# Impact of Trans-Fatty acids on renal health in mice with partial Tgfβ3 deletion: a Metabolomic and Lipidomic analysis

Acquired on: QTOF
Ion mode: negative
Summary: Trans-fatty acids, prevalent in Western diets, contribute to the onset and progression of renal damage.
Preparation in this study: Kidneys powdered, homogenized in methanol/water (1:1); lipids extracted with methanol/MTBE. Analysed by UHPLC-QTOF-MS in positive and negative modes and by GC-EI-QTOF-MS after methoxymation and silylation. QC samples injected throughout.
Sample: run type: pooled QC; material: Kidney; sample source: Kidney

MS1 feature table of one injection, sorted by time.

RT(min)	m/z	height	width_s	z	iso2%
26.23	374.955	1.1e3	12	-	-
26.23	148.949	1.0e3	19	-	-
26.26	328.956	1.6e3	16	-	-
26.26	447.974	1.2e3	17	-	-
26.26	269.131	1.2e3	71	-	-
26.26	511.822	1.2e3	301	-	-
26.26	608.805	1.1e3	27	-	-
26.28	225.897	1.2e3	36	-	-
26.28	754.075	1.2e3	43	-	-
26.28	344.979	1.0e3	64	-	-
26.28	666.061	1.0e3	14	-	-
26.28	290.932	1.0e3	35	-	-
26.28	144.922	9.9e2	7	-	-
26.30	219.951	1.4e3	10	-	-
26.30	355.029	1.2e3	13	-	-
26.30	262.911	1.2e3	57	-	-
26.30	97.946	1.0e3	36	-	-
26.30	340.984	9.9e2	19	-	-
26.31	94.981	2.6e3	400	-	-
26.31	158.000	1.9e3	128	-	-
26.31	814.099	9.9e2	36	-	-
26.33	68.996	1.6e3	535	-	-
26.33	523.778	1.5e3	372	-	-
26.33	178.955	1.2e3	11	-	-
26.33	201.893	1.2e3	33	-	-
26.33	378.980	1.1e3	38	-	-
26.35	92.903	1.7e3	198	-	-
26.35	151.892	1.4e3	59	-	-
26.35	460.212	1.0e3	26	-	-
26.35	137.873	1.0e3	30	-	-
26.36	248.885	1.4e3	82	-	-
26.36	276.898	1.3e3	24	-	-
26.36	874.943	1.1e3	216	-	-
26.36	194.950	1.0e3	32	-	-
26.38	362.943	1.3e3	220	-	-
26.38	473.284	1.3e3	74	-	-
26.38	216.871	1.1e3	31	-	-
26.40	263.866	3.4e3	684	-	-
26.40	476.830	1.3e3	442	-	-
26.41	398.885	1.1e3	30	-	-
26.41	371.902	1.0e3	9	-	-
26.41	250.982	9.9e2	55	-	-
26.43	118.897	1.1e3	41	-	-
26.43	84.939	1.1e3	24	-	-
26.43	610.973	1.0e3	5	-	-
26.45	200.986	1.0e3	5	-	-
26.46	188.933	2.3e3	209	-	-
26.46	622.958	1.2e3	138	-	-
26.50	164.929	2.8e3	690	-	-
26.50	134.988	1.3e3	235	-	-
26.51	219.951	1.7e3	8	-	-
26.51	248.885	1.2e3	9	-	-
26.51	840.953	1.1e3	183	-	-
26.53	324.887	2.7e3	308	-	-
26.55	392.883	1.2e3	62	-	-
26.55	666.062	9.9e2	16	-	-
26.56	222.982	1.1e3	18	-	-
26.56	478.824	9.9e2	33	-	-
26.58	203.889	1.0e3	21	-	-
26.60	256.934	1.2e3	15	-	-
26.60	596.007	1.0e3	9	-	-
26.61	294.884	1.1e3	25	-	-
26.63	355.029	1.3e3	20	-	-
26.63	293.879	1.1e3	13	-	-
26.63	888.115	1.1e3	18	-	-
26.63	878.087	1.0e3	6	-	-
26.65	90.905	3.2e3	661	-	-
26.65	246.935	1.2e3	46	-	-
26.65	447.974	1.1e3	16	-	-
26.65	466.827	1.1e3	62	-	-
26.66	254.935	2.2e3	39	-	-
26.66	257.920	1.4e3	103	-	-
26.66	258.982	1.4e3	33	-	-
26.66	620.777	1.3e3	453	-	-
26.66	204.891	1.0e3	68	-	-
26.68	180.914	2.2e3	12	-	-
26.68	116.986	1.5e3	53	-	-
26.68	232.892	1.2e3	12	-	-
26.68	390.875	1.2e3	47	-	-
26.70	371.900	1.2e3	13	-	-
26.70	326.877	1.0e3	21	-	-
26.70	248.937	1.0e3	38	-	-
26.71	105.014	1.5e3	455	-	-
26.71	489.826	1.2e3	43	-	-
26.71	305.914	1.0e3	35	-	-
26.73	248.884	1.4e3	48	-	-
26.73	303.913	1.2e3	147	-	-
26.73	195.948	1.1e3	11	-	-
26.73	170.911	1.1e3	32	-	-
26.75	310.860	1.1e3	83	-	-
26.75	378.980	1.1e3	10	-	-
26.76	188.947	1.9e3	31	-	-
26.78	202.938	2.9e3	273	-	-
26.78	478.826	1.0e3	88	-	-
26.80	185.925	1.4e3	175	-	-
26.80	219.868	1.0e3	8	-	-
26.80	201.893	1.0e3	43	-	-
26.81	160.842	3.0e3	472	-	-
26.81	217.952	1.1e3	33	-	-
26.83	203.941	1.7e3	266	-	-
26.83	165.041	1.0e3	13	-	-
26.83	512.972	1.0e3	100	-	-
26.85	540.819	1.6e3	248	-	-
26.85	455.791	1.4e3	396	-	-
26.85	258.984	1.1e3	10	-	-
26.85	520.907	1.0e3	15	-	-
26.85	460.212	1.0e3	11	-	-
26.86	117.936	1.3e3	262	-	-
26.86	190.977	1.0e3	20	-	-
26.86	556.814	9.9e2	10	-	-
26.88	268.897	1.6e3	736	-	-
26.88	365.890	1.1e3	126	-	-
26.88	974.934	1.0e3	20	-	-
26.90	178.978	1.5e3	10	-	-
26.90	248.881	1.4e3	9	-	-
26.90	303.883	1.3e3	45	-	-
26.90	466.827	1.1e3	50	-	-
26.90	293.878	1.1e3	7	-	-
26.90	890.950	1.0e3	63	-	-
26.90	254.986	1.0e3	53	-	-
26.91	143.937	2.0e3	601	-	-
26.91	124.932	1.0e3	9	-	-
26.91	304.983	1.0e3	74	-	-
26.93	336.866	2.8e3	7	-	-
26.93	337.868	1.4e3	38	-	-
26.95	362.943	1.1e3	30	-	-
26.95	762.952	1.1e3	107	-	-
26.95	97.946	1.1e3	26	-	-
26.95	340.204	9.8e2	44	-	-
26.96	221.025	1.2e3	35	-	-
26.96	166.923	1.2e3	272	-	-
26.96	301.930	1.0e3	4	-	-
26.98	340.985	1.0e3	33	-	-
26.98	225.897	1.0e3	19	-	-
27.00	378.980	9.9e2	18	-	-
27.01	618.782	1.1e3	101	-	-
27.05	148.950	1.1e3	11	-	-
27.05	367.903	1.0e3	19	-	-
27.06	180.914	1.9e3	8	-	-
27.06	266.151	1.1e3	76	-	-
27.08	216.871	1.1e3	48	-	-
27.10	321.892	1.3e3	71	-	-
27.10	232.892	1.1e3	17	-	-
27.11	295.988	1.4e3	46	-	-
27.13	185.924	1.3e3	27	-	-
27.13	398.884	1.0e3	54	-	-
27.15	336.862	2.8e3	9	-	-
27.15	726.961	1.0e3	10	-	-
27.15	243.890	1.0e3	23	-	-
27.16	118.897	1.0e3	15	-	-
27.18	225.915	1.1e3	33	-	-
27.18	204.890	9.9e2	7	-	-
27.20	164.837	1.3e3	82	-	-
27.20	166.866	1.1e3	62	-	-
27.21	129.867	3.0e3	252	-	-
27.21	151.893	1.5e3	36	-	-
27.21	236.950	1.4e3	20	-	-
27.25	70.999	1.6e3	400	-	-
27.25	337.869	1.1e3	74	-	-
27.26	121.029	1.2e3	20	-	-
27.26	754.076	1.2e3	349	-	-
27.28	404.863	1.1e3	7	-	-
27.28	308.906	1.1e3	242	-	-
27.30	151.894	1.4e3	22	-	-
27.30	123.005	1.3e3	72	-	-
27.30	276.897	1.2e3	20	-	-
27.30	84.939	1.1e3	7	-	-
27.30	365.888	1.1e3	40	-	-
27.31	178.952	1.4e3	16	-	-
27.31	494.874	1.1e3	28	-	-
27.33	321.895	1.1e3	22	-	-
27.33	148.940	1.1e3	15	-	-
27.33	446.905	1.0e3	8	-	-
27.33	622.771	9.9e2	22	-	-
27.33	262.911	9.9e2	60	-	-
27.35	453.788	1.3e3	273	-	-
27.35	194.951	1.0e3	53	-	-
27.36	890.950	1.1e3	31	-	-
27.36	952.107	1.1e3	35	-	-
27.38	258.982	1.0e3	51	-	-
27.43	61.989	1.1e3	19	-	-
27.45	305.877	1.2e3	9	-	-
27.45	128.933	1.2e3	12	-	-
27.45	196.921	1.0e3	13	-	-
27.45	592.835	1.0e3	151	-	-
27.46	336.860	3.1e3	19	-	-
27.46	276.894	1.4e3	8	-	-
27.46	116.929	1.4e3	248	-	-
27.46	376.927	1.0e3	10	-	-
27.46	500.976	9.9e2	50	-	-
27.48	201.895	1.1e3	14	-	-
27.48	148.956	1.0e3	6	-	-
27.50	118.980	2.4e3	612	-	-
27.50	173.909	1.1e3	9	-	-
27.50	362.942	1.1e3	12	-	-
27.50	204.892	1.1e3	77	-	-
27.50	225.897	1.1e3	34	-	-
27.50	293.878	9.9e2	7	-	-
27.51	137.873	1.0e3	21	-	-
27.53	213.916	1.7e3	501	-	-
